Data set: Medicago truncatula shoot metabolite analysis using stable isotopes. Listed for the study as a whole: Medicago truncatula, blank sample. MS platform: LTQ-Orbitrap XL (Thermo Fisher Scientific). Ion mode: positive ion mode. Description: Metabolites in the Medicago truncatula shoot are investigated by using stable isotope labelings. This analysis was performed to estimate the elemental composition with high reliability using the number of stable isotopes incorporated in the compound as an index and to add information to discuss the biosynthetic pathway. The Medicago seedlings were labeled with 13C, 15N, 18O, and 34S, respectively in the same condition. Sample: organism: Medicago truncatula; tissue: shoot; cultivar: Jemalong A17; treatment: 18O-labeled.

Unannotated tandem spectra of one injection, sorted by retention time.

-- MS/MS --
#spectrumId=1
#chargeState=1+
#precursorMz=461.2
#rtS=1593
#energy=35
m/z|int
443.0|1.00
417.3|0.71
339.0|0.52
442.3|0.26
357.0|0.22
235.1|0.14
441.1|0.11
375.2|0.08
425.1|0.07
253.1|0.06

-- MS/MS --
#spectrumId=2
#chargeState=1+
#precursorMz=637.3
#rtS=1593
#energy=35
m/z|int
516.3|1.00
515.4|0.19
605.3|0.18
492.3|0.09
514.3|0.08
484.4|0.07
593.4|0.06
371.2|0.05

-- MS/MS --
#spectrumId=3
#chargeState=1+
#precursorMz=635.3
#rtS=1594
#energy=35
m/z|int
514.2|1.00
603.2|0.20
482.4|0.07
492.4|0.06
512.2|0.06
591.5|0.05
617.3|0.05

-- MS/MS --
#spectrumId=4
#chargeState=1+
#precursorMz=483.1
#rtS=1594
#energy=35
m/z|int
439.3|1.00
335.3|0.55
379.3|0.38
395.4|0.25
397.2|0.16
291.3|0.13
465.1|0.07
353.3|0.05

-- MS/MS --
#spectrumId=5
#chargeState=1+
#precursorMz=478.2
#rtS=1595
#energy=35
m/z|int
339.1|1.00
460.9|0.96
442.8|0.77
357.0|0.54
235.0|0.30
442.1|0.20
340.0|0.14
338.5|0.13
462.0|0.10
253.0|0.08

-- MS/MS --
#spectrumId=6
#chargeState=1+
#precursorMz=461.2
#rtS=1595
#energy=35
m/z|int
417.3|1.00
442.9|0.84
339.0|0.37
357.1|0.13
442.1|0.09
441.3|0.08
375.4|0.07
235.1|0.07
213.4|0.04
237.1|0.04

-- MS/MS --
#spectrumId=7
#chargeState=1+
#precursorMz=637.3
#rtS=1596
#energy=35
m/z|int
516.2|1.00
605.3|0.25
593.6|0.11
492.4|0.11
484.2|0.09
514.3|0.06
604.6|0.05

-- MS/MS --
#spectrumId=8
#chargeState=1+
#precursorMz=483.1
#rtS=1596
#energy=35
m/z|int
439.3|1.00
335.2|0.53
379.3|0.39
395.3|0.22
397.2|0.16
291.3|0.13
465.1|0.08
353.3|0.06

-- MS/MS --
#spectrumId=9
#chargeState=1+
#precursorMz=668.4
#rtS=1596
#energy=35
m/z|int
636.3|1.00
650.5|0.81
545.3|0.79
648.3|0.43
649.8|0.24
488.8|0.22
326.4|0.16
544.4|0.16
270.9|0.15
624.4|0.14

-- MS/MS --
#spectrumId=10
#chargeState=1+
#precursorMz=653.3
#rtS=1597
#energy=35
m/z|int
633.3|1.00
621.3|0.46
631.4|0.31
619.3|0.24
634.3|0.22
632.5|0.20
635.3|0.18
620.5|0.16
622.4|0.08
303.1|0.08

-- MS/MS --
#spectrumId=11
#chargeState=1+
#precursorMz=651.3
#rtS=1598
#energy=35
m/z|int
631.3|1.00
619.2|0.98
633.2|0.53
303.2|0.08
528.3|0.08
575.4|0.05

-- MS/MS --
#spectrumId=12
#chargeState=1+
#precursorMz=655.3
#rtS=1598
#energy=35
m/z|int
635.3|1.00
623.3|0.45
634.3|0.30
622.5|0.27
637.4|0.06
305.2|0.05
